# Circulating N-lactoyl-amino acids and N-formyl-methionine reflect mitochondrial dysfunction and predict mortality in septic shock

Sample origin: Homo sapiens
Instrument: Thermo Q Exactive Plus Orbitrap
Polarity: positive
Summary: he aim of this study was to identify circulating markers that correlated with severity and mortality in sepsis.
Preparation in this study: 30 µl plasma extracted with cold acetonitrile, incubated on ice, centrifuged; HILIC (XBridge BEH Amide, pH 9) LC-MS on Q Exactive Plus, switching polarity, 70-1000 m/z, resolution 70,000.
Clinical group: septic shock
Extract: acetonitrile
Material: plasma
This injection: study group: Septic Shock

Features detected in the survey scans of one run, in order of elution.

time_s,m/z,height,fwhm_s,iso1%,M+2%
158,799.429,9.3e4,23,-,-
158,374.272,9.2e4,19,-,-
158,938.592,8.8e4,41,-,-
158,598.289,8.7e4,32,-,-
158,242.113,8.5e4,13,-,-
158,360.101,8.4e4,12,-,-
158,174.091,7.3e4,27,-,-
158,823.265,6.8e4,31,-,-
158,234.043,6.5e4,12,-,-
158,209.092,6.5e4,20,-,-
158,895.601,6.0e4,8,-,-
158,347.244,5.3e4,7,-,-
159,86.060,6.6e5,14,-,-
159,211.119,5.0e5,13,-,-
159,300.217,2.5e5,24,-,-
159,399.127,1.8e5,23,-,-
159,449.623,1.6e5,19,62,-
159,462.266,1.5e5,37,-,-
159,643.405,1.5e5,34,70,-
159,508.994,1.1e5,19,-,-
159,491.142,1.1e5,32,-,-
159,160.076,1.0e5,32,-,-
159,168.102,7.6e4,25,-,-
159,692.389,7.0e4,13,-,-
159,93.070,6.3e4,20,-,-
159,136.076,5.7e4,35,-,-
159,181.037,5.6e4,15,-,-
160,88.039,9.0e4,26,-,-
160,282.119,8.4e4,12,-,-
161,231.141,1.3e5,23,-,-
161,81.033,1.1e5,13,-,-
161,247.079,9.1e4,30,-,-
161,90.037,5.6e4,8,-,-
163,134.081,1.0e6,13,-,-
163,114.091,4.8e5,59,-,-
163,117.055,4.5e5,17,15,-
163,498.288,2.6e5,39,29,-
163,293.147,2.1e5,22,-,-
163,480.278,2.0e5,37,-,-
163,709.444,1.7e5,27,45,-
163,665.418,1.5e5,23,64,-
163,493.168,1.4e5,22,-,-
163,479.309,1.4e5,39,60,-
163,248.124,1.3e5,15,-,-
163,261.087,1.3e5,29,-,-
163,367.208,1.1e5,18,-,-
163,201.112,1.1e5,12,-,-
163,450.347,1.1e5,27,-,-
163,201.163,8.5e4,43,-,-
163,99.044,8.3e4,27,-,-
163,924.626,6.2e4,9,-,-
164,146.060,6.7e5,6,-,-
164,477.019,6.3e5,26,-,-
164,245.092,4.6e5,30,-,-
164,507.165,3.9e5,36,-,-
164,516.298,2.8e5,39,-,-
164,592.873,2.1e5,27,-,-
164,346.241,1.8e5,29,-,-
164,356.243,1.2e5,35,-,-
164,183.091,1.2e5,28,-,-
164,231.104,1.1e5,30,-,-
164,468.271,1.1e5,16,-,-
164,472.339,9.7e4,22,-,-
164,348.256,9.7e4,21,-,-
164,610.394,9.0e4,22,-,-
164,482.306,8.9e4,8,-,-
164,202.099,8.6e4,16,-,-
164,538.280,8.1e4,37,-,-
164,141.066,7.8e4,41,-,-
164,905.352,7.5e4,23,-,-
165,116.071,3.2e5,19,-,-
165,140.082,2.9e5,12,-,-
165,311.204,2.7e5,28,-,-
165,430.294,1.8e5,43,33,-
165,359.262,1.7e5,28,-,-
165,687.431,1.6e5,21,75,-
165,513.337,1.6e5,37,-,-
165,435.320,1.5e5,45,-,-
165,493.984,1.5e5,28,-,-
165,158.084,1.4e5,19,-,-
165,450.354,1.4e5,43,-,-
165,464.633,1.3e5,14,-,-
165,169.076,1.2e5,28,-,-
165,637.401,1.2e5,25,-,-
165,156.077,1.1e5,53,-,-
165,230.095,9.7e4,33,-,-
165,464.319,9.3e4,8,-,-
165,99.957,7.8e4,39,-,-
165,188.079,7.6e4,23,-,-
165,247.160,7.5e4,12,-,-
165,135.117,7.1e4,47,-,-
165,205.107,7.0e4,16,-,-
165,494.267,6.9e4,13,-,-
165,523.287,5.1e4,7,-,-
166,206.100,1.0e6,30,8,-
166,117.057,4.1e5,31,-,-
166,926.332,2.9e5,21,44,28
166,478.974,2.9e5,21,-,-
166,271.165,2.5e5,22,-,-
166,523.000,2.1e5,33,-,-
166,269.074,1.5e5,29,-,-
166,121.028,1.5e5,32,-,-
166,270.086,1.4e5,22,-,-
166,490.275,1.3e5,34,-,-
166,453.330,1.3e5,43,-,-
166,464.181,1.3e5,10,-,-
166,101.017,1.0e5,34,-,-
166,259.086,1.0e5,21,-,-
166,77.378,9.6e4,15,-,-
166,495.379,9.1e4,26,-,-
166,247.148,8.8e4,12,-,-
166,330.227,8.6e4,27,-,-
166,916.659,8.4e4,41,-,-
166,486.261,8.3e4,36,-,-
166,966.615,8.2e4,37,-,-
166,131.085,7.1e4,12,-,-
166,290.230,4.9e4,14,-,-
166,310.116,4.8e4,15,-,-
167,247.125,3.9e5,31,-,-
167,526.332,2.2e5,27,55,-
167,247.087,2.1e5,30,-,-
167,235.119,1.5e5,12,-,-
167,247.132,1.3e5,31,-,-
167,212.102,1.1e5,12,-,-
167,133.084,1.0e5,32,-,-
167,535.331,8.0e4,9,-,-
167,460.295,7.1e4,6,-,-
167,435.198,6.8e4,9,-,-
167,200.091,6.8e4,20,-,-
167,732.552,6.7e4,15,-,-
167,246.981,6.6e4,23,-,-
167,545.239,5.9e4,9,-,-
168,494.211,7.8e5,29,18,-
168,128.082,7.0e5,10,-,-
168,170.060,6.2e5,30,-,-
168,479.228,5.8e5,36,-,-
168,512.334,5.8e5,39,-,-
168,465.332,5.6e5,42,-,-
168,470.287,3.4e5,36,29,-
168,144.081,3.2e5,19,-,-
168,130.050,2.9e5,30,-,-
168,614.886,2.5e5,27,-,-
168,508.325,2.5e5,20,80,-
168,493.650,2.4e5,12,-,-
168,504.319,1.7e5,22,50,-
168,937.590,1.5e5,42,-,-
168,538.347,1.3e5,24,-,-
168,449.337,1.3e5,43,-,-
168,415.101,1.1e5,21,-,-
168,184.076,9.9e4,27,-,-
168,645.227,9.7e4,22,-,-
168,479.014,9.7e4,21,-,-
168,158.060,9.0e4,28,-,-
168,430.611,9.0e4,26,-,-
168,81.070,7.7e4,26,-,-
168,172.064,5.5e4,12,-,-
170,118.065,9.3e5,15,-,-
170,358.258,9.1e5,33,-,-
170,292.165,3.8e5,22,17,-
170,190.050,3.5e5,29,-,-
170,548.345,3.5e5,24,43,-
170,280.190,3.4e5,23,23,-
170,570.358,3.3e5,26,-,-
170,199.108,2.4e5,12,-,-
170,142.065,2.4e5,30,-,-
170,753.470,1.6e5,21,76,-
170,412.284,1.4e5,40,-,-
170,174.087,1.3e5,12,-,-
170,205.087,1.2e5,28,-,-
170,530.345,1.0e5,29,-,-
170,775.985,1.0e5,15,-,-
170,85.028,9.9e4,35,-,-
170,553.020,9.4e4,16,-,-
170,848.439,9.4e4,22,-,-
170,138.066,8.3e4,26,-,-
170,820.010,7.1e4,8,-,-
170,517.195,7.1e4,20,-,-
170,246.152,7.0e4,18,-,-
170,238.099,6.9e4,17,-,-
171,448.305,1.7e5,36,34,-
171,731.458,1.6e5,27,71,-
171,101.071,1.1e5,27,-,-
171,157.076,9.1e4,32,-,-
171,508.994,7.2e4,7,-,-
171,639.363,6.6e4,12,-,-
171,129.070,5.0e4,9,-,-
172,161.092,3.5e5,12,-,-
172,523.669,1.1e5,35,-,-
172,301.079,6.7e4,21,-,-
173,183.074,3.1e5,13,-,-
173,537.676,2.4e5,22,77,-
173,570.860,1.9e5,27,56,-
173,143.073,1.6e5,29,-,-
173,247.152,1.3e5,28,-,-
173,775.483,1.2e5,26,-,-
173,512.120,1.2e5,35,-,-
173,508.168,1.2e5,34,-,-
173,144.982,1.1e5,59,-,-
173,740.384,8.9e4,23,-,-
173,330.154,8.1e4,15,-,-
173,462.202,6.2e4,6,-,-
173,245.185,5.8e4,15,-,-
173,159.113,5.5e4,21,-,-
174,247.094,1.0e6,31,-,-
174,247.118,8.0e5,29,-,-
174,80.049,5.2e5,29,-,-
174,592.372,4.1e5,27,29,-
174,247.128,2.6e5,27,-,-
174,474.637,2.3e5,19,-,-
174,720.409,1.9e5,32,-,-
174,230.081,1.7e5,30,-,-
174,383.171,1.7e5,22,-,-
174,187.063,1.5e5,28,-,-
174,304.056,1.3e5,27,-,-
174,186.051,1.1e5,29,-,-
174,551.191,1.1e5,21,-,-
174,361.077,1.0e5,18,-,-
174,199.086,9.8e4,30,-,-
174,129.066,5.7e4,7,-,-
175,132.081,9.1e5,31,-,-
175,160.095,7.1e5,30,-,-
175,146.060,6.9e5,11,13,-
175,614.385,4.3e5,27,38,-
175,698.427,2.6e5,33,-,-
175,743.290,5.5e4,7,-,-
175,286.060,4.9e4,12,-,-
177,247.121,1.1e6,29,-,-
177,247.097,1.0e6,31,-,-
177,118.065,8.7e5,12,13,-
177,236.164,8.6e5,12,15,-
177,187.086,8.0e5,30,14,-
177,247.090,3.7e5,29,-,-
177,115.054,2.3e5,32,-,-
177,523.335,2.0e5,17,-,-
177,432.341,1.6e5,46,-,-
177,269.105,1.4e5,9,-,-
177,158.084,1.2e5,11,-,-
177,851.336,1.1e5,19,45,-
177,316.194,9.8e4,22,-,-
177,279.097,9.4e4,32,-,-
177,171.063,8.8e4,24,-,-
177,829.353,7.9e4,23,-,-
177,321.257,6.1e4,14,-,-
177,117.070,5.9e4,9,-,-
177,76.039,5.7e4,10,-,-
177,175.148,4.8e4,13,-,-
178,286.103,9.9e5,12,-,-
178,334.124,5.7e5,15,14,-
178,489.280,5.5e5,36,-,-
178,131.068,5.2e5,30,-,-
178,415.152,1.8e5,12,-,-
178,247.066,1.4e5,21,-,-
178,697.372,1.4e5,13,37,-
178,477.212,1.3e5,28,-,-
178,203.109,1.2e5,29,-,-
178,185.092,1.2e5,13,-,-
178,278.150,1.1e5,23,-,-
178,797.496,1.1e5,30,84,-
178,558.311,1.0e5,35,-,-
178,107.085,9.8e4,45,-,-
178,417.309,9.1e4,42,-,-
178,324.059,8.3e4,43,-,-
178,202.099,8.3e4,13,-,-
178,172.079,7.5e4,13,-,-
178,273.094,7.3e4,12,-,-
178,89.071,7.2e4,18,-,-
178,79.821,7.0e4,29,-,-
178,447.310,6.7e4,18,-,-
178,128.070,5.9e4,16,-,-
178,126.091,4.8e4,13,-,-
179,112.050,5.2e5,12,-,-
179,581.239,5.1e5,30,-,-
179,636.397,4.8e5,9,55,-
179,308.085,3.0e5,13,-,-
179,166.072,2.5e5,12,-,-
179,438.092,2.1e5,14,-,-
179,480.231,1.9e5,33,-,-
179,211.086,1.7e5,31,-,-
179,489.311,1.6e5,33,-,-
179,567.027,1.5e5,23,105,-
179,735.415,1.2e5,11,-,-
179,279.157,1.2e5,14,-,-
179,506.159,1.1e5,9,-,-
179,757.398,1.1e5,11,-,-
179,732.417,8.1e4,9,-,-
179,640.367,8.0e4,23,-,-
179,819.510,7.8e4,19,75,-
179,519.241,7.7e4,12,-,-
179,145.101,6.8e4,37,-,-
179,321.059,6.0e4,9,-,-
179,100.039,5.9e4,23,-,-
179,491.279,5.5e4,13,-,-
179,571.395,4.9e4,13,-,-
180,617.415,5.6e5,14,45,-
180,459.627,3.2e5,15,65,-
180,283.103,3.2e5,13,-,-
180,270.040,2.9e5,18,-,-
180,444.952,2.9e5,14,69,-
180,719.356,2.8e5,14,39,-
180,136.062,2.8e5,15,-,-
180,305.085,2.0e5,13,-,-
180,680.926,2.0e5,26,51,-
180,552.351,1.8e5,13,84,-
180,141.138,1.7e5,13,-,-
180,430.277,1.4e5,12,-,-
180,450.295,8.5e4,12,-,-
180,440.089,7.8e4,13,-,-
180,830.358,7.1e4,6,-,-
180,230.140,6.7e4,18,-,-
180,754.398,6.4e4,9,-,-
180,966.404,6.2e4,8,-,-
180,623.341,6.1e4,21,-,-
180,109.076,5.8e4,30,-,-
180,95.060,4.5e4,18,-,-
181,151.061,9.1e5,13,10,-
181,658.411,4.5e5,23,50,-
181,901.641,3.6e5,42,23,-
181,315.133,3.5e5,27,-,-
181,137.045,3.0e5,6,-,-
181,230.048,2.9e5,13,-,-
181,138.074,2.7e5,32,-,-
181,256.299,1.9e5,29,-,-
181,105.070,1.7e5,42,-,-
181,202.180,1.5e5,7,-,-
181,287.106,1.3e5,13,-,-
181,295.108,7.9e4,19,-,-
181,625.728,6.7e4,16,-,-
181,193.108,6.6e4,9,-,-
181,110.071,5.9e4,13,-,-
181,108.056,5.7e4,23,-,-
181,93.021,4.7e4,13,-,-
182,665.244,3.2e5,15,33,-
182,582.244,2.5e5,40,-,-
182,585.262,2.1e5,30,-,-
182,339.268,2.0e5,42,-,-
182,687.226,1.5e5,15,35,-
182,155.064,1.1e5,11,-,-
182,510.380,1.0e5,22,-,-
182,599.249,9.5e4,12,-,-
182,605.235,8.7e4,21,-,-
182,133.101,8.4e4,42,-,-
182,132.987,7.9e4,21,-,-
182,563.266,7.9e4,13,-,-
182,359.124,7.4e4,9,-,-
182,102.400,5.0e4,6,-,-
182,243.134,4.8e4,13,-,-
184,680.424,3.4e5,15,-,-
184,702.437,2.4e5,27,89,-
184,257.149,2.1e5,13,-,-
184,466.335,1.7e5,42,-,-
184,218.048,1.1e5,13,-,-
184,489.647,9.8e4,19,-,-
184,518.997,8.3e4,19,-,-
184,500.178,7.4e4,8,-,-
184,491.209,5.8e4,9,-,-
184,233.092,5.1e4,6,-,-
185,581.702,1.3e5,35,92,-
185,122.096,7.9e4,28,-,-
186,586.359,9.9e5,7,35,8
186,488.978,2.6e5,15,-,-
186,724.450,1.8e5,25,74,-
186,305.197,1.3e5,8,-,-
186,405.128,9.1e4,6,-,-
186,943.598,8.9e4,7,65,-
186,269.126,5.1e4,11,-,-
187,759.286,4.5e5,41,-,-
187,608.341,4.4e5,6,28,-
187,647.426,4.0e5,5,40,-
187,444.212,3.7e5,6,26,-
187,104.992,1.4e5,11,-,-
187,151.075,1.1e5,6,-,-
187,291.071,1.1e5,9,-,-
187,199.001,7.1e4,29,-,-
187,761.292,6.8e4,20,-,-
187,200.054,6.5e4,5,-,-
187,320.225,6.0e4,8,-,-
187,630.421,5.3e4,9,-,-
188,175.001,4.3e5,6,-,-
188,334.150,3.0e5,5,-,-
188,503.653,2.9e5,18,76,-
188,148.076,2.6e5,6,-,-
188,583.756,1.6e5,4,-,-
188,318.209,1.5e5,16,-,-
188,295.066,1.4e5,5,-,-
188,165.078,1.2e5,7,-,-
188,611.387,9.3e4,16,-,-
188,273.109,8.1e4,5,-,-
188,781.267,7.1e4,13,-,-
188,105.033,6.9e4,20,-,-
188,577.225,6.7e4,13,-,-
188,172.064,5.9e4,8,-,-
189,138.043,6.9e5,6,-,-
189,273.084,5.7e5,5,-,-
189,360.274,5.0e5,32,19,-
189,257.113,3.7e5,11,-,-
189,494.285,3.4e5,6,-,-
189,383.146,3.2e5,6,-,-
189,333.246,2.9e5,14,-,-
189,518.329,2.4e5,18,101,-
189,396.162,2.4e5,5,-,-
